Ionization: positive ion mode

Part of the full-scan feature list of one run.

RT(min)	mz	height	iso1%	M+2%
14.28	100.009	2.3e1	-	-
14.28	568.588	1.8e1	-	-
14.28	560.533	1.5e1	-	-
14.29	600.438	2.2e1	-	-
14.30	142.992	2.7e1	-	-
14.30	536.533	2.4e1	-	-
14.30	607.195	1.3e1	-	-
14.30	483.451	1.1e1	-	-
14.31	599.420	2.6e1	-	-
14.31	527.262	2.4e1	-	-
14.31	100.025	9.1e0	-	-
14.32	465.253	7.4e1	-	-
14.32	223.990	6.6e1	-	-
14.32	492.461	3.9e1	-	-
14.32	138.972	1.6e1	-	-
14.32	101.510	1.5e1	-	-
14.32	291.899	1.3e1	-	-
14.32	558.519	1.1e1	-	-
14.32	604.589	2.9e1	-	-
14.32	577.559	1.9e1	-	-
14.32	448.245	1.2e1	-	-
14.32	469.487	1.2e1	-	-
14.32	114.016	1.1e1	-	-
14.34	143.967	6.9e1	-	-
14.34	113.020	4.3e1	-	-
14.34	480.467	3.1e1	-	-
14.34	313.897	1.2e1	-	-
14.34	660.617	1.0e1	-	-
14.34	635.659	1.0e1	-	-
14.35	591.580	2.0e1	-	-
14.35	630.567	1.4e1	-	-
14.36	100.014	2.7e1	-	-
14.36	664.678	1.4e1	-	-
14.36	502.445	1.3e1	-	-
14.37	140.996	5.2e1	-	-
14.37	454.431	2.1e1	-	-
14.37	113.968	1.5e1	-	-
14.37	101.010	1.3e1	-	-
14.37	609.584	1.1e1	-	-
14.37	125.964	9.9e0	-	-
14.38	117.961	9.9e0	-	-
14.38	141.976	7.3e1	-	-
14.38	648.644	2.1e1	-	-
14.38	659.631	1.1e1	-	-
14.39	631.576	1.1e1	-	-
14.40	480.456	4.6e1	-	-
14.40	552.549	2.9e1	-	-
14.41	112.521	4.3e1	-	-
14.41	534.507	3.3e1	-	-
14.41	546.523	2.6e1	-	-
14.41	224.996	2.0e1	-	-
14.41	450.434	9.1e0	-	-
14.42	478.441	2.7e1	-	-
14.42	616.584	1.8e1	-	-
14.42	633.633	1.5e1	-	-
14.42	481.485	1.1e1	-	-
14.43	100.963	9.1e0	-	-
14.44	672.621	1.7e1	-	-
14.44	656.621	1.4e1	-	-
14.44	688.689	1.2e1	-	-
14.45	560.525	2.2e1	-	-
14.45	565.574	1.7e1	-	-
14.45	700.678	1.3e1	-	-
14.46	590.559	2.7e1	-	-
14.46	146.979	1.3e1	-	-
14.46	617.582	1.0e1	-	-
14.46	124.964	7.1e0	-	-
14.47	464.438	2.5e1	-	-
14.47	137.971	1.9e1	-	-
14.47	383.210	1.2e1	-	-
14.48	628.581	2.3e1	-	-
14.48	114.013	1.1e1	-	-
14.49	182.972	8.5e1	-	-
14.49	619.611	1.3e1	-	-
14.49	604.650	1.3e1	-	-
14.50	110.021	2.5e1	-	-
14.50	716.711	1.0e1	-	-
14.51	518.470	3.7e1	-	-
14.51	509.494	2.1e1	-	-
14.51	647.622	1.4e1	-	-
14.52	144.989	1.8e1	-	-
14.52	286.919	1.0e1	-	-
14.53	480.467	4.7e1	-	-
14.53	649.604	1.1e1	-	-
14.53	679.681	1.0e1	-	-
14.53	128.960	1.0e1	-	-
14.53	385.309	4.3e0	-	-
14.54	520.480	3.7e1	-	-
14.54	243.893	5.7e1	-	-
14.54	606.596	3.3e1	-	-
14.55	241.894	1.8e1	-	-
14.56	223.997	7.2e1	-	-
14.56	143.964	7.1e1	-	-
14.56	576.532	3.4e1	-	-
14.57	145.960	3.2e1	-	-
14.57	115.970	2.7e1	-	-
14.57	153.969	1.2e1	-	-
14.58	508.489	3.9e1	-	-
14.58	546.515	3.5e1	-	-
14.58	178.995	2.1e1	-	-
14.58	117.961	1.1e1	-	-
14.59	577.563	2.8e1	-	-
14.59	602.575	2.7e1	-	-
14.60	554.562	2.9e1	-	-
14.60	138.976	2.2e1	-	-
14.60	551.545	1.6e1	-	-
14.60	584.465	1.4e1	-	-
14.60	188.987	8.1e0	-	-
14.60	558.506	1.9e1	-	-
14.60	137.967	1.7e1	-	-
14.60	686.664	1.5e1	69	-
14.60	530.440	1.4e1	-	-
14.61	111.522	6.7e1	-	-
14.61	186.987	4.3e1	-	-
14.61	634.658	2.7e1	-	-
14.61	113.969	1.8e1	-	-
14.61	101.969	6.5e0	-	-
14.62	618.591	4.5e1	-	-
14.62	144.992	2.2e1	-	-
14.62	617.579	1.4e1	-	-
14.62	661.620	1.0e1	-	-
14.63	496.500	4.2e1	-	-
14.63	632.643	2.5e1	-	-
14.63	688.671	1.6e1	-	-
14.64	648.647	3.1e1	-	-
14.64	572.524	2.4e1	-	-
14.64	479.453	1.4e1	-	-
14.64	487.346	1.4e1	-	-
14.64	440.428	1.4e1	-	-
14.65	606.607	4.5e1	-	-
14.65	582.589	3.4e1	-	-
14.65	512.525	3.3e1	-	-
14.66	637.322	8.9e1	-	-
14.66	506.480	5.1e1	-	-
14.66	586.533	2.3e1	-	-
14.66	656.623	2.1e1	-	-
14.66	676.666	2.1e1	-	-
14.67	659.297	4.1e1	-	-
14.67	731.441	2.8e1	-	-
14.67	442.438	2.0e1	-	-
14.67	593.586	1.8e1	-	-
14.68	112.521	4.6e1	-	-
14.68	548.523	3.9e1	-	-
14.68	624.635	3.1e1	-	-
14.68	553.555	2.1e1	-	-
14.68	545.495	1.7e1	-	-
14.68	101.505	1.2e1	-	-
14.69	565.552	2.0e1	-	-
14.70	144.987	2.7e1	-	-
14.70	157.001	1.1e1	-	-
14.71	566.561	4.9e1	-	-
14.71	576.570	4.6e1	-	-
14.71	466.444	3.9e1	-	-
14.71	224.996	1.5e1	-	-
14.72	538.542	5.2e1	-	-
14.72	606.604	4.5e1	-	-
14.72	568.575	4.3e1	-	-
14.72	492.465	3.7e1	-	-
14.72	495.481	2.9e1	-	-
14.72	511.500	2.5e1	-	-
14.72	675.680	1.4e1	-	-
14.73	143.967	7.6e1	-	-
14.73	508.494	6.0e1	-	-
14.73	578.576	4.7e1	-	-
14.73	574.536	3.4e1	-	-
14.73	284.916	2.6e1	-	-
14.73	128.953	5.6e0	-	-
14.74	112.516	3.1e1	-	-
14.74	138.975	2.4e1	-	-
14.74	656.640	1.6e1	-	-
14.74	669.619	8.6e0	-	-
14.75	311.253	1.2e1	-	-
14.75	185.989	9.1e0	-	-
14.76	101.010	1.4e1	-	-
14.76	591.558	2.0e1	-	-
14.76	541.524	1.9e1	-	-
14.76	529.394	1.4e1	-	-
14.77	522.508	6.3e1	-	-
14.77	496.499	6.2e1	-	-
14.77	506.477	5.2e1	-	-
14.77	611.644	1.9e1	-	-
14.78	624.619	2.8e1	-	-
14.78	495.484	2.5e1	-	-
14.78	113.978	1.1e1	-	-
14.78	699.667	1.1e1	-	-
14.78	712.616	7.1e0	-	-
14.80	506.484	6.8e1	-	-
14.80	534.511	5.3e1	-	-
14.80	630.590	3.2e1	-	-
14.80	537.534	2.5e1	-	-
14.80	661.624	1.3e1	-	-
14.81	182.970	9.2e1	-	-
14.81	676.664	2.8e1	-	-
14.81	117.963	1.4e1	-	-
14.82	690.694	1.8e1	-	-
14.83	540.552	5.0e1	-	-
14.83	470.470	3.2e1	-	-
14.83	514.442	1.3e1	-	-
14.84	583.579	1.8e1	-	-
14.85	520.498	6.6e1	-	-
14.85	634.631	4.7e1	-	-
14.85	492.465	4.4e1	-	-
14.85	523.506	3.7e1	-	-
14.85	544.492	3.5e1	-	-
14.85	478.449	2.7e1	-	-
14.86	536.527	9.0e1	-	-
14.86	243.890	7.5e1	-	-
14.86	141.985	7.2e1	-	-
14.86	606.608	4.8e1	-	-
14.86	532.495	4.7e1	-	-
14.86	101.073	4.3e1	-	-
14.86	511.507	3.1e1	-	-
14.86	137.967	2.3e1	-	-
14.87	550.543	7.4e1	-	-
14.87	624.653	3.6e1	-	-
14.89	482.479	6.9e1	-	-
14.89	562.537	6.3e1	-	-
14.89	101.069	4.5e1	-	-
14.89	616.587	3.9e1	-	-
14.89	501.363	1.6e1	-	-
14.89	185.986	1.5e1	-	-
14.90	223.997	7.9e1	-	-
14.90	145.959	4.3e1	-	-
14.90	567.571	3.2e1	-	-
14.90	661.642	1.4e1	-	-
14.91	512.518	5.7e1	-	-
14.91	618.608	4.6e1	-	-
14.91	539.539	2.8e1	-	-
14.91	556.578	2.4e1	-	-
14.92	141.981	9.9e1	-	-
14.92	614.581	3.7e1	-	-
14.92	178.996	1.6e1	-	-
14.92	399.300	1.3e1	-	-
14.92	608.618	6.9e1	-	-
14.92	496.498	6.5e1	-	-
14.92	558.496	3.1e1	-	-
14.92	623.642	3.0e1	-	-
14.92	117.959	2.0e1	-	-
14.92	698.662	1.9e1	-	-
14.93	101.507	2.5e1	-	-
14.93	629.650	1.2e1	-	-
14.94	508.490	8.4e1	-	-
14.94	580.589	7.5e1	-	-
14.94	590.570	5.8e1	-	-
14.94	621.615	2.8e1	-	-
14.94	502.458	2.1e1	-	-
14.95	622.639	7.1e1	-	-
14.95	495.476	2.9e1	-	-
14.97	524.521	8.5e1	-	-
14.97	510.507	7.5e1	-	-
14.97	576.558	7.2e1	-	-
14.97	630.614	4.9e1	-	-
14.97	575.554	3.3e1	-	-
14.98	592.592	7.6e1	-	-
14.98	554.574	6.2e1	-	-
14.98	648.645	4.2e1	-	-
14.98	110.020	3.1e1	-	-
14.98	490.440	2.8e1	-	-
14.98	559.503	1.8e1	-	-
14.98	560.532	7.2e1	-	-
14.98	530.478	2.9e1	-	-
14.98	476.410	1.3e1	-	-
14.98	103.957	1.2e1	-	-
14.99	618.592	5.0e1	-	-
14.99	563.552	4.4e1	-	-
14.99	660.623	3.6e1	-	-
14.99	470.472	3.2e1	-	-
14.99	687.654	1.7e1	-	-
15.00	144.987	5.8e1	-	-
15.00	542.535	4.1e1	-	-
15.00	704.686	2.3e1	-	-
15.00	101.006	2.3e1	-	-
15.01	620.616	7.3e1	-	-
15.01	662.675	4.8e1	-	-
15.01	658.631	4.2e1	-	-
15.01	158.964	1.3e1	-	-
15.02	472.502	1.2e1	-	-
15.03	590.577	7.1e1	-	-
15.03	593.590	3.0e1	-	-
15.03	493.464	2.6e1	-	-
15.03	100.956	1.8e1	-	-
15.03	138.978	4.4e1	-	-
15.03	649.644	2.8e1	-	-
15.03	513.526	2.1e1	-	-
15.03	250.880	7.8e0	-	-
15.04	550.537	1.0e2	-	-
15.05	496.488	8.6e1	-	-
15.05	101.071	6.0e1	-	-
15.05	525.533	5.1e1	-	-
15.05	652.675	4.1e1	-	-
15.05	635.644	4.0e1	-	-
15.05	117.964	2.7e1	-	-
15.06	630.605	5.6e1	-	-
15.06	142.996	5.5e1	-	-
15.06	660.655	4.7e1	-	-
15.06	495.466	2.1e1	-	-
15.06	514.422	1.1e1	-	-
15.07	562.547	9.5e1	-	-
15.07	644.628	4.8e1	-	-
15.07	567.564	3.6e1	-	-
15.07	470.471	3.4e1	-	-
15.08	624.642	6.3e1	-	-
15.08	623.649	4.9e1	-	-
15.09	223.991	8.7e1	-	-
15.09	606.606	8.1e1	-	-
15.09	526.531	7.3e1	-	-
15.09	506.474	6.7e1	-	-
15.09	565.548	4.9e1	-	-
15.09	612.626	2.8e1	-	-
15.09	559.386	2.3e1	-	-
15.09	113.973	2.3e1	-	-
15.09	467.439	1.8e1	-	-
15.09	112.519	9.8e1	-	-
15.09	576.553	8.2e1	-	-
15.09	560.512	7.2e1	-	-
15.09	498.505	6.0e1	-	-
15.09	165.997	5.6e1	-	-
15.09	586.536	4.9e1	-	-
15.09	492.458	4.1e1	-	-
15.09	575.522	3.9e1	-	-
15.10	520.495	8.3e1	-	-
15.10	568.577	6.6e1	-	-
15.10	620.599	6.0e1	-	-
15.10	145.962	6.0e1	-	-
15.10	549.525	4.8e1	-	-
15.10	554.424	2.6e1	-	-
15.11	546.500	6.6e1	-	-
15.11	648.649	6.5e1	-	-
15.11	101.509	4.6e1	-	-
15.11	284.919	3.3e1	-	-
15.11	114.017	3.1e1	-	-
15.11	665.692	2.7e1	-	-
15.11	684.654	2.6e1	-	-
15.12	512.525	6.7e1	-	-
15.12	602.574	6.1e1	-	-
15.12	156.983	1.5e1	-	-
15.12	710.629	1.4e1	-	-
15.13	566.574	9.0e1	-	-
15.13	636.647	6.6e1	-	-
15.13	125.971	1.7e1	-	-
15.14	532.490	7.0e1	-	-
15.14	554.579	6.4e1	-	-
15.14	101.074	5.1e1	-	-
15.14	577.562	4.5e1	-	-
15.14	600.559	4.0e1	-	-
15.14	137.970	2.7e1	-	-
15.14	678.694	4.5e1	-	-
15.14	478.444	3.2e1	-	-
15.14	513.516	3.1e1	-	-
15.14	700.666	2.5e1	-	-
15.14	306.889	1.4e1	-	-
15.15	590.567	7.6e1	-	-
15.15	526.540	7.0e1	-	-
15.15	618.601	6.4e1	-	-
15.15	539.541	4.5e1	-	-
15.15	101.964	1.6e1	-	-
15.16	582.601	6.9e1	-	-
15.16	100.957	2.6e1	-	-
15.16	167.990	2.5e1	-	-
15.17	608.617	8.2e1	-	-
15.17	650.660	6.6e1	-	-
15.17	672.647	4.5e1	-	-
15.17	527.535	3.2e1	-	-
15.18	592.583	1.0e2	-	-
15.18	100.015	6.8e1	-	-
15.19	496.495	9.0e1	-	-
15.19	594.587	7.4e1	-	-
15.19	544.491	4.0e1	-	-
15.19	649.653	3.9e1	-	-
15.20	588.554	7.7e1	-	-
15.20	506.472	7.2e1	-	-
15.20	532.505	6.6e1	-	-
15.20	602.569	6.4e1	-	-
15.20	243.892	6.4e1	-	-
15.20	369.304	6.3e1	-	-
15.20	624.663	6.3e1	-	-
15.20	621.619	4.6e1	-	-
15.20	492.474	4.4e1	-	-
15.20	156.997	2.6e1	-	-
15.20	590.576	1.0e2	-	-
15.20	523.519	5.1e1	-	-
15.20	515.350	4.7e1	-	-
15.20	663.675	3.3e1	-	-
15.20	103.950	1.1e1	-	-
15.21	576.560	1.0e2	-	-
15.21	604.595	9.2e1	-	-
15.21	540.557	9.1e1	-	-
15.21	694.669	3.6e1	-	-
15.22	588.566	8.8e1	-	-
15.22	610.620	6.9e1	-	-
15.22	518.475	5.3e1	-	-
15.23	101.012	4.3e1	-	-
15.23	413.280	3.1e1	-	-
15.23	450.405	2.1e1	-	-
15.24	117.964	2.9e1	-	-
15.25	520.489	8.1e1	-	-
15.25	677.670	2.7e1	-	-
15.25	167.989	2.2e1	-	-
15.25	471.342	5.3e1	-	-
15.25	547.504	4.0e1	-	-
